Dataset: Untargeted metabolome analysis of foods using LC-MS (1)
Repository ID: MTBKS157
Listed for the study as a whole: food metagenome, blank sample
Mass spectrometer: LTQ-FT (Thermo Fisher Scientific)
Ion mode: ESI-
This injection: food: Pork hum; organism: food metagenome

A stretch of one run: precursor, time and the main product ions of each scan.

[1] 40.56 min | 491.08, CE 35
447.18;100
357.15;11
327.20;9
429.17;5
473.21;1

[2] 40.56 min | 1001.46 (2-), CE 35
979.41;100
952.65;87
930.54;47
860.55;38
838.54;31
943.66;26
971.12;18
980.04;16
921.51;15
970.44;14
983.54;13
851.47;13
900.41;12
908.71;11
986.58;8
957.66;8
829.52;7
816.53;6

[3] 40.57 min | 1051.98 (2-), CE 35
1030.00;100
1003.13;65
981.07;47
1021.23;30
994.18;30
910.98;28
889.14;27
959.10;21
972.13;14
1001.57;11
1007.83;11
950.19;8
902.12;8
979.68;6
988.18;6
1370.66;5
880.22;5
960.14;5

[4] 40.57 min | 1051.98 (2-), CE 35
1030.15;100
1003.24;50
981.26;42
911.14;25
1021.27;24
889.20;21
994.39;17
1008.29;13
958.95;10
951.19;9
972.74;8
959.68;8
972.04;8
1001.83;7
902.33;6
880.24;6
1037.16;6
1022.00;6

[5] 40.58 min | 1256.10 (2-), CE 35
1232.40;100
1154.25;91
1241.39;76
1189.89;28
1238.53;28
1145.34;24
1223.29;23
827.40;20
1237.89;17
1684.72;17
1685.86;10
1217.22;7
1775.63;7
1180.81;7
887.49;5
1097.91;5
1226.49;5
1183.13;5

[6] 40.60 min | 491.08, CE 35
447.16;100
357.14;11
327.17;10
429.26;5
473.18;2

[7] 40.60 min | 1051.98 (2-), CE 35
1030.21;100
1003.28;50
981.27;43
911.19;25
1021.28;22
959.34;19
994.36;17
1008.18;16
889.01;12
1997.16;11
972.73;9
880.22;9
902.24;8
951.48;7
979.66;7
1021.99;6
950.84;6
889.63;6

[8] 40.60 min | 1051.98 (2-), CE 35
1030.08;100
1003.16;40
981.04;31
911.02;20
1021.25;20
889.02;18
959.11;14
1007.95;12
993.95;11
972.10;10
880.10;9
994.56;9
1001.43;6
867.07;6
858.08;4
979.51;4
951.09;4
952.67;4

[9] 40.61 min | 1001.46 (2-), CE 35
979.68;100
952.71;58
930.80;43
860.68;35
838.69;25
970.83;24
943.75;16
851.77;10
908.83;10
983.61;10
937.61;9
922.17;8
829.73;8
957.51;7
921.49;7
927.08;5
900.77;5
909.58;5

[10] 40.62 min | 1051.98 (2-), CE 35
1030.47;100
1003.38;40
981.55;32
911.38;23
994.79;16
889.31;15
1022.13;15
959.43;13
1021.41;13
1008.63;10
972.34;8
994.08;8
902.62;7
1034.47;6
951.35;6
880.56;6
1004.13;6
960.23;5

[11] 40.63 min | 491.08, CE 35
447.14;100
357.16;11
327.21;10
429.23;6
473.09;2

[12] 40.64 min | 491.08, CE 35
447.21;100
448.18;30
357.20;9
327.14;8
429.18;4
358.23;3
328.17;3
430.34;2
473.19;1

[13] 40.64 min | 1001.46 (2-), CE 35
979.69;100
952.81;57
930.76;33
860.67;30
838.74;26
970.84;22
943.76;21
908.82;16
921.86;13
983.63;11
937.49;8
958.26;7
851.71;7
971.60;6
944.58;6
909.79;5
869.72;5
829.77;5

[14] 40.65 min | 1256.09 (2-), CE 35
1154.34;100
1232.38;97
1238.44;53
1241.13;48
1241.74;32
1223.38;29
1145.27;26
827.41;21
1684.78;17
1189.92;14
1139.19;10
1180.82;10
1685.83;9
1226.08;8
1174.32;8
1775.63;6
1217.16;6
1188.97;6

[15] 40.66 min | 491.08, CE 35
447.16;100
448.17;47
327.16;10
357.16;10
358.24;5
429.18;5
328.22;3
430.30;3
473.22;1

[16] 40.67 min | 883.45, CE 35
865.52;100
751.60;10
848.55;8
734.40;2
768.53;1
750.99;1

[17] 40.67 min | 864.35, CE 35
846.38;100
829.36;31
749.39;14
847.40;9
816.32;6
515.34;3
828.44;3
799.38;3
834.35;2
811.57;1
802.51;1
832.39;1

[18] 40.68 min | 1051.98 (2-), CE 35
1030.41;100
1003.36;39
981.41;31
1021.51;25
911.63;18
889.46;18
994.35;17
951.38;15
972.70;15
1031.14;14
1034.69;14
1004.13;13
995.07;13
959.31;13
982.12;13
1022.29;10
1008.38;9
911.01;9

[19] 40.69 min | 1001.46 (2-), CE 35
979.48;100
952.60;88
860.56;66
930.50;49
983.49;31
838.44;27
943.54;24
980.13;23
971.12;19
931.21;17
899.71;11
937.56;11
921.67;11
957.53;10
970.43;10
986.33;9
807.89;9
927.14;8

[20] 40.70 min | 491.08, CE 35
447.19;100
448.16;33
357.17;11
327.13;10
429.20;5
358.15;4
328.21;3
430.26;2
473.15;1
371.26;1

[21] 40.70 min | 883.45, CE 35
865.44;100
751.53;9
848.52;7
734.45;2
847.54;2
750.76;1
768.58;1

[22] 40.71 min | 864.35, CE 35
846.37;100
829.24;35
749.42;14
847.47;9
816.48;5
515.37;3
799.37;3
834.36;3
811.42;2
485.37;1
819.38;1

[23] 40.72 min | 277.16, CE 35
130.00;100
141.06;87
216.20;16
260.16;10
259.12;9
233.12;4
241.07;3
91.08;2
167.14;2

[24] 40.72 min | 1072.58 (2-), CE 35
1355.68;100
771.50;75
1356.72;49
1051.86;46
1055.66;32
1226.64;28
772.49;26
1054.69;24
1258.80;23
900.54;22
969.45;16
643.36;16
1227.59;16
1501.72;14
789.49;12
1050.78;11
1357.67;11
1042.05;10

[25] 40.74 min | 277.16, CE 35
130.08;100
141.04;61
216.18;14
260.21;6
259.26;5
233.16;5
91.03;2
241.13;2
167.04;2

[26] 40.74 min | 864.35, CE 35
846.36;100
829.43;30
749.45;16
847.45;13
816.40;5
828.55;4
799.32;4
515.34;3
834.48;2
841.90;2
811.37;1
802.43;1

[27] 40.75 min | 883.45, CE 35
865.47;100
751.43;11
848.45;7
847.51;2
768.54;2
861.36;1
514.44;1
734.40;1
654.54;1

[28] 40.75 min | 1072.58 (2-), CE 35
1355.75;100
771.51;74
1356.77;46
1051.91;38
1055.28;34
772.56;26
1258.79;24
1226.64;22
969.12;21
1501.84;20
900.58;16
1054.52;16
1050.80;14
626.44;14
789.48;13
1227.66;12
643.50;10
1357.77;9

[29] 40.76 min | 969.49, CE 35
951.42;100
933.48;22
748.41;11
668.38;6
907.49;4
704.43;3
946.76;3
937.95;2
889.49;2
624.50;2
766.63;2
839.51;1
854.86;1

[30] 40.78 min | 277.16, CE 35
130.01;100
141.01;69
216.19;16
259.13;7
260.21;5
241.11;4
233.16;3
90.95;2
167.02;1

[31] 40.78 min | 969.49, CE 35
951.44;100
933.45;19
748.47;13
907.55;5
668.44;4
704.53;4
889.41;2
839.69;2
624.47;2
946.39;2
953.89;2
947.63;2
932.85;1
766.45;1

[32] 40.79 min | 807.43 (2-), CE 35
783.63;100
789.31;41
701.34;35
776.42;20
671.37;20
774.56;10
467.49;9
792.38;9
785.45;9
877.45;8
798.35;6
895.57;5
833.42;4
762.59;4
767.48;4
777.18;4
702.33;4
693.19;3

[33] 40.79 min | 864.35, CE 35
846.44;100
847.39;89
829.38;30
830.47;27
749.37;17
848.36;9
750.47;8
842.89;8
834.23;8
843.65;6
816.43;6
817.44;5
515.23;5
799.37;4
820.86;4
821.57;3
800.33;3
835.48;3

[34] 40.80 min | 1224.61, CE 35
1206.53;100
1188.53;24
1077.51;10
1201.67;6
468.42;6
1207.56;4
737.50;4
1095.67;4
1189.59;4
1139.46;3
1197.58;3
739.60;3
1059.62;3
1200.37;3
1192.45;3
608.34;2
1060.61;2
966.55;2

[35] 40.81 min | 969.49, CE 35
951.44;100
933.53;20
748.40;10
907.49;6
668.51;5
704.45;4
889.44;3
624.45;2
839.55;1
946.92;1

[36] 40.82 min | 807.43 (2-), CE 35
783.48;100
701.30;53
789.59;51
776.49;27
467.43;16
671.24;15
788.84;13
792.41;13
877.37;10
365.17;8
785.48;7
797.78;7
798.58;6
774.44;6
1111.42;6
895.45;5
762.43;5
687.22;5

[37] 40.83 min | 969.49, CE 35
951.49;100
952.49;51
933.47;18
934.46;11
748.44;10
668.45;7
907.40;5
749.52;4
704.49;3
908.54;3
669.56;2
938.73;2
889.48;2
947.93;2
766.56;1
705.47;1
890.48;1
946.02;1

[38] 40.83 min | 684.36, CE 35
640.37;100
622.41;36
605.43;6
666.19;3
525.53;2
569.44;1
661.45;1
468.24;1
674.76;1

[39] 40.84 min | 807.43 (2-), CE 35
783.69;100
701.33;40
789.41;30
798.55;25
790.09;25
776.71;23
792.56;14
671.32;13
702.34;12
785.64;11
467.39;9
877.38;9
774.54;5
365.29;5
752.66;4
1111.52;4
833.44;4
409.20;4

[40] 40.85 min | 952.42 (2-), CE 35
935.01;100
934.38;96
926.15;32
925.32;27
638.45;13
921.62;6
917.69;6
865.26;5
752.48;4
792.46;4
1214.47;4
1213.54;4
783.14;4
1231.39;4
856.18;3
927.04;3
913.14;2
904.06;2

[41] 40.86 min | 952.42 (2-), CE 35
934.50;100
925.58;23
638.51;5
791.88;4
856.05;3
926.53;3
916.47;3
1231.39;3
1213.40;3
903.44;3
752.62;2
783.00;2
865.02;2
1486.64;2
921.48;2
935.65;2
912.42;2
917.51;2

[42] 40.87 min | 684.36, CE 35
640.40;100
622.42;37
605.42;7
666.27;3
569.36;1
525.45;1
665.64;1

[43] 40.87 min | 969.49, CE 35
951.45;100
952.47;83
933.45;19
934.54;14
748.43;12
749.42;8
668.39;6
947.84;6
948.58;5
946.24;5
907.35;4
908.54;4
939.21;3
750.76;3
624.58;3
890.58;2
704.40;2
955.65;2

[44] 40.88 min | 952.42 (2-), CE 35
934.75;100
935.54;31
925.77;21
926.67;12
638.43;5
917.57;3
865.22;3
856.21;3
792.09;3
912.68;3
1231.36;2
1214.34;2
752.38;2
903.73;2
783.29;2
921.56;2
639.37;2
916.65;2

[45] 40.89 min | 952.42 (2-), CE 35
934.77;100
925.76;18
926.63;5
638.53;5
792.17;5
921.58;3
783.16;3
917.56;3
865.19;3
1213.40;3
856.13;2
912.76;2
1231.45;2
752.61;1
873.98;1
1486.56;1
1214.42;1
903.67;1

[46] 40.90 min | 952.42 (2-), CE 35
934.46;100
925.53;20
638.40;5
912.53;4
917.30;3
791.91;3
1231.56;3
752.41;3
1213.46;3
864.99;3
926.46;3
782.92;2
903.42;2
1486.53;2
856.00;2
921.47;2
908.36;2
935.65;2

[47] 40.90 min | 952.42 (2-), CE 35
934.78;100
935.60;19
925.81;18
926.61;10
638.43;5
917.04;3
912.91;3
791.89;2
856.25;2
792.69;2
921.80;2
1213.40;2
1231.45;2
917.92;2
782.84;2
1214.53;2
865.24;2
752.55;2

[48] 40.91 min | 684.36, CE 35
640.41;100
622.39;42
605.36;7
666.35;2
525.50;1

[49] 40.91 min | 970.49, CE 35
951.51;100
952.51;65
933.47;23
948.20;22
748.40;10
939.64;10
934.58;8
955.20;7
668.40;6
946.16;6
749.44;5
938.86;4
750.59;4
904.44;4
907.40;4
889.35;3
925.87;3
728.70;3

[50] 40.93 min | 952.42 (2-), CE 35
934.51;100
925.61;22
638.38;5
792.00;4
912.44;4
917.48;3
752.45;3
865.03;3
1213.41;3
783.00;2
926.67;2
1231.46;2
1486.63;2
935.46;2
916.48;2
742.92;1
855.98;1
672.44;1

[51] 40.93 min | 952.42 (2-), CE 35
934.68;100
926.06;17
925.45;8
638.42;4
935.66;4
865.27;4
912.69;4
917.70;3
1213.46;3
916.70;3
752.36;3
1231.46;3
783.14;2
791.80;2
1487.81;2
927.07;2
743.25;1
903.54;1

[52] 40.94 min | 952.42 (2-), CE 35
934.79;100
935.59;20
925.80;19
926.67;11
638.44;4
792.23;4
865.21;3
912.75;3
917.28;2
743.23;2
783.30;2
856.31;2
1232.45;2
903.80;2
1214.43;2
752.34;2
921.79;2
672.45;2

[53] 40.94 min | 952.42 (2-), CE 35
935.36;100
936.05;19
926.28;16
934.73;9
926.93;6
927.74;4
865.75;4
638.43;3
918.16;3
1214.50;2
922.75;2
639.52;2
743.78;2
856.96;2
1487.74;2
793.09;1
1232.50;1
936.80;1

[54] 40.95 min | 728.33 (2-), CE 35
710.77;100
711.44;25
992.42;21
719.38;19
701.94;12
428.34;9
495.94;5
993.62;4
671.05;4
702.56;3
411.16;2
429.26;1
505.06;1

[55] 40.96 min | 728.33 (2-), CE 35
710.91;100
992.46;16
719.44;10
702.05;10
428.23;7
671.05;4
993.48;3
495.86;3
411.27;2
682.04;1

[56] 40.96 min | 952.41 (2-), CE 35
935.28;100
926.27;18
936.09;17
927.06;9
638.37;3
917.54;3
639.39;2
783.63;2
865.73;2
1214.40;2
913.20;2
857.18;2
1232.47;2
792.29;2
752.50;1
856.47;1
904.11;1
792.96;1

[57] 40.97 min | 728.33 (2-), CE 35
710.83;100
711.47;66
719.45;44
702.10;20
992.45;18
428.27;10
993.53;8
495.99;5
670.92;4
429.36;2
712.64;2
994.51;2
681.90;2
703.02;2
411.29;1
671.54;1

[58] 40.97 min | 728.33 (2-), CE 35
719.54;100
710.83;99
711.61;92
992.47;15
702.16;14
428.23;11
993.48;10
671.12;6
702.98;5
720.47;5
496.01;5
682.07;4
712.57;3
994.39;3
698.59;2
429.39;2
411.33;2
555.48;1

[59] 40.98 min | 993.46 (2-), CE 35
944.62;100
971.48;91
922.51;67
816.99;29
978.47;26
795.09;24
907.49;24
929.59;23
962.81;21
900.66;18
936.05;17
972.12;16
923.13;13
913.66;13
935.38;12
949.64;10
979.14;6
808.20;6

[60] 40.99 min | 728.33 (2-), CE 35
710.88;100
992.49;14
702.03;11
719.38;9
428.35;8
495.94;3
681.94;2
670.91;2
993.46;2
411.23;2
504.58;1

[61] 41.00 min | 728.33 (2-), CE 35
711.03;100
719.48;23
702.17;9
992.54;9
428.28;7
712.01;6
993.50;5
495.81;3
670.88;2
429.28;2
411.30;1
496.43;1

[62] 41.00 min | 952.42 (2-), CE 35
935.19;100
926.22;21
936.10;11
927.11;7
638.41;3
904.13;3
856.66;3
918.32;3
917.19;2
912.89;2
1214.48;2
783.43;2
865.38;2
792.37;2
743.54;2
639.49;2
793.24;2
913.62;2

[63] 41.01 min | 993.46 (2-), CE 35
944.75;100
971.70;87
922.79;56
817.24;38
962.86;24
795.15;21
907.79;19
929.75;18
978.46;15
935.54;14
979.20;13
936.32;11
900.45;10
914.04;10
913.39;7
975.79;6
943.20;6
1441.73;6

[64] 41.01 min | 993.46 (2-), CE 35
944.63;100
971.46;84
922.55;63
816.98;32
978.68;30
929.71;26
795.04;26
913.69;21
962.69;20
907.51;19
935.40;16
900.47;15
923.20;14
972.13;13
885.62;9
920.76;8
949.71;7
936.02;7

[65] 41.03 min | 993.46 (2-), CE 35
971.72;100
944.77;96
922.75;68
817.17;29
929.72;22
963.04;19
907.77;18
978.80;18
900.71;17
795.21;17
936.19;13
913.81;11
935.50;8
885.48;7
786.29;6
808.22;6
949.80;5
943.21;5

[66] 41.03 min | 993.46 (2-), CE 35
971.57;100
944.69;92
922.73;66
816.94;28
935.64;26
978.67;24
907.60;23
962.76;18
794.96;16
900.69;16
929.52;13
913.75;10
949.50;8
808.20;8
885.48;7
920.67;7
930.19;6
795.59;6

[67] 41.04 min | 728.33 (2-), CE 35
710.99;100
719.52;27
992.48;11
702.16;9
428.30;7
993.49;4
711.93;3
495.91;3
671.13;2
429.35;1
411.28;1
504.90;1
703.11;1

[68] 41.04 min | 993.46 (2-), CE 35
971.74;100
944.79;69
922.83;56
817.26;26
972.59;23
795.24;19
978.67;18
945.67;18
929.87;17
962.90;15
900.82;14
908.27;13
913.78;13
935.83;13
923.59;13
907.49;11
936.68;8
979.55;8

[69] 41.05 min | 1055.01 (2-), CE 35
1037.29;100
1031.30;73
1040.16;68
924.24;52
932.98;51
918.31;24
933.59;19
1022.58;18
887.14;15
1038.21;15
878.16;11
915.31;9
1021.93;8
1028.30;7
1016.24;7
909.03;6
909.72;5
1488.67;5

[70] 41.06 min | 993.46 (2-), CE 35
971.67;100
944.79;96
922.73;69
795.20;25
978.72;25
817.25;24
929.76;23
963.30;19
900.77;17
907.69;16
936.09;12
913.75;11
935.37;9
949.68;9
920.76;6
962.52;6
972.56;5
786.21;5

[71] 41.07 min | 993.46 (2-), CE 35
971.74;100
922.87;58
944.58;54
945.24;49
817.20;41
935.86;23
929.80;17
907.70;17
795.26;16
972.56;15
979.18;15
914.15;14
900.78;14
963.62;14
962.70;12
936.64;12
978.47;10
923.66;10

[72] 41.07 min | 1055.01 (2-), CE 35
1031.25;100
1037.29;99
1040.22;93
933.18;91
924.16;66
1022.22;27
918.27;22
1016.14;15
886.91;14
1038.11;10
744.22;9
1032.16;9
908.99;8
1028.40;7
878.14;7
914.92;7
1022.98;6
841.55;5

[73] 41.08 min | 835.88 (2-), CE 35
702.03;100
710.99;37
817.97;31
992.50;21
1404.49;16
411.23;6
1422.53;5
1405.61;4
826.87;4
789.52;3
719.74;3
993.64;3
817.23;3
798.57;2
643.22;2
912.64;2
804.41;2
1347.48;2

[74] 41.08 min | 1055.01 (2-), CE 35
1037.17;100
1031.13;81
1040.12;51
933.04;50
924.16;40
1022.15;20
887.02;15
918.01;15
933.72;11
1032.44;11
1028.32;9
915.12;8
1488.57;8
1038.30;8
878.14;8
908.98;8
1015.98;7
1025.01;7
